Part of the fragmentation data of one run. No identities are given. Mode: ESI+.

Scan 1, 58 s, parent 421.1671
# mass/charge|Relative (%)
421.166|100

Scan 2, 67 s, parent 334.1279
# mass/charge|Relative (%)
84.044|10
124.005|4
130.048|4
139.999|3
142.015|9
158.080|15
160.027|6
178.037|3
180.062|100
196.028|6
198.072|10
214.038|11
232.048|12

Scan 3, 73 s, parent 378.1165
# mass/charge|Relative (%)
288.086|8
319.106|9
332.115|4
360.106|13
361.114|6
378.117|100

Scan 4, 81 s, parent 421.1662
# mass/charge|Relative (%)
131.000|7
151.037|10
297.484|5
421.166|100

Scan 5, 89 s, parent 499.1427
# mass/charge|Relative (%)
367.098|12
499.142|100

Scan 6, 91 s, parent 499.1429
# mass/charge|Relative (%)
367.099|12
368.102|5
499.143|100

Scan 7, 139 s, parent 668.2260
# mass/charge|Relative (%)
91.054|37
236.060|10
245.068|10
279.037|18
309.056|4
317.089|6
327.071|11
371.116|36
398.117|4
452.143|100
453.149|15
455.150|10
471.117|75
472.120|18
473.108|5
489.122|14
490.127|5
505.170|5
531.146|6
622.023|9

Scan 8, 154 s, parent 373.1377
# mass/charge|Relative (%)
128.069|8
156.064|6
267.116|7
268.097|6
295.103|6
328.115|5
338.100|5
355.128|10
356.129|5
373.138|100

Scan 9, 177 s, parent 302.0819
# mass/charge|Relative (%)
91.054|100
98.975|31
110.973|21
116.985|11
128.985|16
140.985|8
158.996|11
170.996|18
177.007|8
189.006|9
195.000|12
201.005|65
219.016|95
220.021|9
231.014|10
237.026|97
249.027|13
255.039|9
261.027|43
267.036|8
279.036|90
280.041|12

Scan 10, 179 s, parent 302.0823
# mass/charge|Relative (%)
91.054|100
92.056|6
98.975|20
110.973|13
116.986|9
128.984|7
143.000|5
155.002|5
161.012|5
170.994|17
182.996|12
189.005|8
195.014|5
201.005|43
213.003|7
219.014|76
220.019|6
237.026|69
249.027|9
255.036|15
261.024|23
279.037|63

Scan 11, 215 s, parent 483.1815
# mass/charge|Relative (%)
481.263|88
483.184|100

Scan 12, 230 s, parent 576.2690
# mass/charge|Relative (%)
121.063|11
164.071|5
201.053|25
256.058|9
265.093|4
282.090|7
297.110|30
298.106|8
315.133|5
323.090|53
324.093|17
394.159|4
422.158|40
423.163|13
439.186|100
440.188|26
441.196|4
460.174|77
461.178|21
462.178|4
488.170|8
576.272|6

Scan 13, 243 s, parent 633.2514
# mass/charge|Relative (%)
219.100|2
271.077|4
631.216|3
633.253|100

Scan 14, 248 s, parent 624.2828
# mass/charge|Relative (%)
475.991|2
477.988|4
540.005|11
558.015|4
622.029|100

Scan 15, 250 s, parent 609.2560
# mass/charge|Relative (%)
85.029|4
87.044|5
97.028|6
105.050|4
109.028|2
127.040|11
137.058|3
145.045|6
163.059|3
171.082|4
175.072|3
189.088|12
201.092|2
203.107|4
219.100|100
220.102|15
221.111|3
231.082|3
249.096|5
265.154|3
279.037|4
404.183|3

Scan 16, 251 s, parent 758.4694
# mass/charge|Relative (%)
98.095|6
740.458|3
741.464|1
758.469|100

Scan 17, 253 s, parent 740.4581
# mass/charge|Relative (%)
740.459|100

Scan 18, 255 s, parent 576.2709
# mass/charge|Relative (%)
121.062|4
175.037|2
201.053|6
233.057|3
265.083|6
292.073|3
293.078|11
294.079|3
297.112|4
307.093|24
308.098|8
323.091|7
324.091|2
325.105|100
326.109|19
327.111|3
351.084|96
352.089|19
353.088|3
413.205|3
488.171|4
576.269|3

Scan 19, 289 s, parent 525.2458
# mass/charge|Relative (%)
137.060|4
177.002|3
231.015|4
261.025|9
279.039|7
479.225|14
479.721|8
480.222|3
488.227|8
507.238|15
508.239|6
525.246|100

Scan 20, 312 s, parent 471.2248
# mass/charge|Relative (%)
135.115|14
149.131|7
158.996|6
161.131|15
189.006|6
194.996|6
201.006|15
219.015|38
231.123|6
231.206|7
237.026|27
255.209|52
256.211|10
261.027|34
262.030|6
279.036|100
280.041|10
291.034|6
309.047|8
321.048|8
369.119|8
399.328|11

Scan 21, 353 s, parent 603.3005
# mass/charge|Relative (%)
167.025|4
269.099|14
287.109|11
339.178|3
357.186|9
358.194|3
603.298|100

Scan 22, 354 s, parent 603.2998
# mass/charge|Relative (%)
167.030|5
269.098|15
287.109|14
357.185|14
603.298|100

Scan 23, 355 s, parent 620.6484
# mass/charge|Relative (%)
125.989|4
287.946|4
289.942|7
329.959|3
331.953|8
351.957|5
353.955|3
371.965|3
391.977|3
393.971|17
395.964|4
413.976|13
415.970|12
455.989|18
457.985|6
475.993|22
477.988|37
478.982|4
540.005|100
541.008|11
558.016|34
559.020|4

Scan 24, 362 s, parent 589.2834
# mass/charge|Relative (%)
127.037|2
155.141|2
185.041|8
203.050|2
339.181|2
427.230|100
428.234|22
429.234|3
443.197|2
589.283|48

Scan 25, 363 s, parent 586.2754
# mass/charge|Relative (%)
127.038|5
145.047|2
155.141|15
185.038|8
203.049|3
215.089|4
299.186|2
339.179|3
387.239|3
427.230|100
428.232|13

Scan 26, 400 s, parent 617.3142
# mass/charge|Relative (%)
183.174|2
185.040|12
203.051|3
255.083|2
291.938|2
313.273|12
314.277|3
331.950|5
351.957|4
353.957|2
393.970|7
413.975|4
415.974|6
455.262|100
455.987|7
456.264|24
457.270|4
475.991|7
477.989|16
540.005|37
558.016|13
617.315|53

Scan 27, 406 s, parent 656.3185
# mass/charge|Relative (%)
97.028|7
127.037|9
139.074|8
155.141|22
167.029|9
167.068|57
168.071|6
215.089|6
233.101|28
255.082|45
273.092|39
289.058|6
299.181|4
338.146|4
339.176|7
409.218|5
427.229|100
428.233|16
443.195|10
461.206|10
487.180|9
540.269|5

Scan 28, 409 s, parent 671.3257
# mass/charge|Relative (%)
184.068|5
255.084|6
273.094|8
439.228|37
440.232|6
499.180|4
668.481|5
671.325|100

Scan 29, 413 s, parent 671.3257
# mass/charge|Relative (%)
83.048|1
155.140|1
167.030|2
179.068|1
267.082|14
268.086|2
285.092|8
286.098|1
339.179|1
371.103|1
409.220|1
427.231|15
428.233|4
443.193|1
499.180|2
500.181|1
509.271|1
583.277|1
669.492|5
671.326|100

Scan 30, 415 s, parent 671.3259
# mass/charge|Relative (%)
83.050|1
155.142|1
167.030|4
255.084|1
267.082|15
268.085|2
285.093|11
286.096|1
313.274|1
339.177|1
347.172|1
409.220|1
427.230|19
428.234|4
461.202|1
499.178|3
500.183|1
509.271|5
510.276|1
583.268|1
669.490|7
671.325|100

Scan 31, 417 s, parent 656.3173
# mass/charge|Relative (%)
127.038|4
155.142|10
185.041|4
369.228|5
387.239|2
409.218|11
497.272|100
498.274|19

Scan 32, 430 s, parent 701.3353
# mass/charge|Relative (%)
127.038|1
127.110|1
139.072|1
167.029|1
167.069|4
168.071|1
215.090|1
233.099|2
255.082|5
273.096|1
325.130|1
381.189|4
382.188|1
399.123|1
469.241|28
470.244|7
471.246|1
557.220|1
582.276|1
613.286|3
614.286|1
701.336|100

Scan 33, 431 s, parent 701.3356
# mass/charge|Relative (%)
104.104|9
167.070|5
184.070|8
255.084|10
381.188|14
469.241|31
470.242|6
701.339|100

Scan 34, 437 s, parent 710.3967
# mass/charge|Relative (%)
97.027|8
127.036|12
139.073|14
141.126|16
167.069|84
168.072|6
197.079|10
215.089|8
233.100|55
234.105|8
255.082|17
273.092|21
285.131|11
289.059|6
325.126|8
355.210|10
395.203|7
443.267|9
465.244|7
483.255|100
622.036|7
707.363|20

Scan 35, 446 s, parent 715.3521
# mass/charge|Relative (%)
85.064|1
97.026|1
127.111|1
167.029|1
181.083|3
241.066|1
247.115|1
259.077|1
269.098|4
287.108|1
325.125|1
359.208|1
381.187|4
469.240|25
470.244|6
471.246|1
483.255|1
497.274|4
498.277|1
571.234|1
627.302|2
715.352|100

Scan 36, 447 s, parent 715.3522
# mass/charge|Relative (%)
139.075|1
141.126|1
167.029|1
167.069|4
168.072|1
215.091|1
233.101|2
237.069|1
255.083|4
273.094|1
325.127|1
359.100|1
395.204|4
447.191|1
469.241|2
483.257|23
484.260|6
485.263|1
557.219|1
627.300|2
628.300|1
715.352|100

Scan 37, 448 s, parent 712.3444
# mass/charge|Relative (%)
97.027|6
127.038|7
139.074|8
141.126|17
167.068|61
168.072|7
215.088|6
233.101|32
234.105|4
255.082|16
273.092|5
355.211|6
359.101|5
395.204|16
429.177|5
483.256|100
484.260|17
499.220|4
557.221|5
596.296|5
596.797|3
627.300|9

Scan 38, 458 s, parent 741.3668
# mass/charge|Relative (%)
167.070|2
184.072|8
255.083|3
273.093|4
337.122|7
409.218|4
509.273|28
510.277|6
511.279|2
741.366|100

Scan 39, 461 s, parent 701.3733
# mass/charge|Relative (%)
85.067|1
167.029|1
181.083|1
183.172|1
184.072|1
255.082|1
269.097|7
270.102|1
287.108|7
288.115|1
367.209|1
373.112|1
437.254|1
455.261|17
456.264|4
457.271|1
469.274|1
471.227|1
489.240|1
501.197|1
575.310|1
701.372|100

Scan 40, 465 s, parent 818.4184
# mass/charge|Relative (%)
109.027|80
127.037|11
142.049|4
155.142|13
167.068|23
168.073|3
182.079|3
184.071|7
192.062|7
197.081|3
210.075|6
233.100|14
238.069|100
239.074|14
256.083|19
326.121|29
327.126|5
344.132|7
362.142|5
369.228|5
414.177|3
432.184|6

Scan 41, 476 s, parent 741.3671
# mass/charge|Relative (%)
83.049|2
155.140|1
167.030|1
179.069|2
181.084|1
184.071|5
245.101|1
267.082|8
285.092|2
325.129|1
409.219|4
410.222|1
441.246|2
497.272|22
498.277|6
499.279|1
569.218|2
570.233|1
599.501|2
653.310|3
654.319|1
741.367|100

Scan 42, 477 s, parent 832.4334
# mass/charge|Relative (%)
109.027|87
110.030|6
127.036|7
142.049|3
155.141|17
181.084|27
184.073|8
192.063|3
210.076|5
238.069|100
239.073|14
247.115|18
256.081|28
257.081|3
274.089|6
326.122|30
327.126|5
344.134|6
369.224|7
410.218|4
432.184|4
586.320|4

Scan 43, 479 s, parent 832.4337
# mass/charge|Relative (%)
85.064|5
109.027|39
127.038|10
155.141|8
167.070|3
181.084|24
182.085|4
184.072|13
238.069|100
239.074|12
247.116|19
248.119|4
256.080|15
326.122|30
327.125|3
344.134|4
425.214|24
426.218|25
427.219|16
428.222|4
575.503|4
586.329|3

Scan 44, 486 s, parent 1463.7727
# mass/charge|Relative (%)
184.071|3
729.387|2
743.383|100
744.388|40
745.385|10
746.403|3
757.401|5
758.402|3

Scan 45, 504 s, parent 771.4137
# mass/charge|Relative (%)
167.070|7
184.071|44
215.089|3
255.083|4
437.251|4
449.250|3
525.305|8
537.304|19
538.309|10
539.322|6
540.321|3
627.530|5
628.545|5
631.568|6
632.572|3
769.399|100
771.414|70

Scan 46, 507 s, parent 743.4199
# mass/charge|Relative (%)
155.141|2
167.029|1
184.071|6
255.082|1
339.177|6
340.178|1
357.186|6
358.192|1
409.217|1
427.229|16
428.233|3
429.233|1
461.204|1
571.268|1
572.278|1
743.419|100

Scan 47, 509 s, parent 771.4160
# mass/charge|Relative (%)
146.980|6
184.071|100
185.075|6
273.092|5
341.303|14
342.308|4
469.274|13
470.283|5
506.369|5
525.303|12
539.312|10
540.309|6
627.534|35
628.537|12
629.547|5
631.564|11
632.582|6
768.583|5
769.402|17
771.412|97

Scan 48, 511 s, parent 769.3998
# mass/charge|Relative (%)
146.979|3
167.025|3
179.069|2
181.084|8
184.072|35
247.119|3
267.083|11
285.093|2
341.304|3
423.236|5
437.250|3
438.243|2
506.354|2
525.303|36
526.305|11
527.310|2
627.533|12
628.541|4
631.562|4
669.351|2
681.340|3
769.400|100

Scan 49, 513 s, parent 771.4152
# mass/charge|Relative (%)
85.065|2
124.998|1
181.085|3
184.072|34
185.075|3
269.097|4
341.303|2
353.158|1
423.233|2
437.247|2
511.285|4
525.300|23
526.305|6
527.308|2
599.249|2
627.535|7
628.540|3
631.568|5
632.568|2
669.346|2
769.397|17
771.415|100

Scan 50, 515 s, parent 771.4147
# mass/charge|Relative (%)
127.108|2
146.981|2
184.072|35
185.075|2
341.306|3
483.255|11
484.262|2
511.284|3
525.309|7
526.305|3
627.537|6
628.537|3
631.565|9
632.571|4
633.582|2
769.429|4
771.415|100

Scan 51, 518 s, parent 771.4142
# mass/charge|Relative (%)
181.085|2
183.173|1
184.072|5
247.115|1
255.082|1
269.097|2
287.109|1
325.124|1
437.249|2
438.255|1
525.304|15
526.307|4
527.307|1
539.318|3
540.322|1
571.240|1
631.566|1
632.569|1
683.362|2
684.364|1
771.415|100

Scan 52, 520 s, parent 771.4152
# mass/charge|Relative (%)
85.064|1
97.027|1
167.029|1
181.084|2
183.172|1
184.071|4
247.116|1
269.097|3
287.109|1
325.125|1
437.250|2
438.251|1
525.303|18
526.306|5
527.310|1
539.318|2
571.239|1
631.566|1
632.570|1
683.363|2
684.371|1
771.415|100

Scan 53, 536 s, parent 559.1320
# mass/charge|Relative (%)
223.063|12
224.065|8
225.059|8
226.042|6
227.037|5
283.048|4
285.008|4
287.005|7
299.059|6
300.061|4
301.059|8
355.070|5
356.074|4
357.066|17
358.066|4
559.130|100

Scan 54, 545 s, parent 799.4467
# mass/charge|Relative (%)
141.125|3
184.072|97
185.075|7
325.162|2
409.218|2
483.254|3
497.272|14
498.273|5
657.585|3
711.393|2
796.621|5
797.626|4
799.447|100

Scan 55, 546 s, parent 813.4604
# mass/charge|Relative (%)
146.981|2
155.142|2
184.072|79
185.074|5
207.996|8
339.179|4
357.191|3
409.218|2
497.271|20
498.277|5
605.549|2
627.532|2
629.553|3
631.565|9
632.570|3
669.581|3
670.587|2
810.595|3
811.447|4
811.597|3
813.462|100

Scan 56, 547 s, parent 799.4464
# mass/charge|Relative (%)
184.072|100
185.075|7
497.272|8
498.277|3
657.581|4
796.622|6
797.622|5
799.446|34

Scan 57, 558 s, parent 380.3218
# mass/charge|Relative (%)
86.096|4
124.998|15
166.061|2
184.072|100
185.072|4
264.267|64
265.271|10
312.324|2

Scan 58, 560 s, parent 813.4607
# mass/charge|Relative (%)
155.141|3
184.072|65
185.075|4
207.997|2
339.176|3
409.220|3
497.272|18
498.276|4
631.567|6
632.570|2
725.410|2
810.603|2
813.462|100

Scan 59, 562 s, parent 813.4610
# mass/charge|Relative (%)
124.999|2
184.072|100
185.076|6
207.996|3
497.270|5
631.565|10
632.569|3
813.461|26

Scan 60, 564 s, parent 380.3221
# mass/charge|Relative (%)
82.068|2
86.098|2
95.086|2
98.984|2
124.997|11
184.072|100
185.070|5
264.267|76
265.270|12
266.275|3
312.326|5

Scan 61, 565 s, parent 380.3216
# mass/charge|Relative (%)
86.096|5
98.985|3
124.998|18
184.072|100
185.076|6
186.072|2
264.266|80
265.269|16
312.325|5
313.327|2

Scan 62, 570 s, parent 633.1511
# mass/charge|Relative (%)
223.062|8
225.057|5
227.042|2
268.997|2
281.046|2
285.009|5
286.006|4
287.007|5
299.062|6
300.061|3
301.059|7
355.070|8
356.069|6
357.066|12
358.062|3
359.031|2
360.028|2
361.025|5
371.101|2
372.101|3
373.097|4
633.148|100

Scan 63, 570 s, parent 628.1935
# mass/charge|Relative (%)
149.043|6
167.053|11
223.062|51
224.063|11
225.040|21
266.995|8
281.050|13
285.008|36
286.006|10
299.060|48
300.060|11
301.061|9
341.018|8
355.068|100
356.070|35
357.067|22
359.028|21
360.027|8
371.101|21
372.099|11
373.084|7
429.088|8

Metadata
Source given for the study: food metagenome
Instrument: maXis
Study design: A large collection of diverse food and beverage samples analysed by untargeted LC-MS/MS under the Global FoodOmics protocol. The data are used to build a food chemical inventory and molecular family trees (Qemistree). There is no experimental intervention.
Material: raw organic golden berries
Method: dilution 1x
Data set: GFOP - subsets - Qemistree
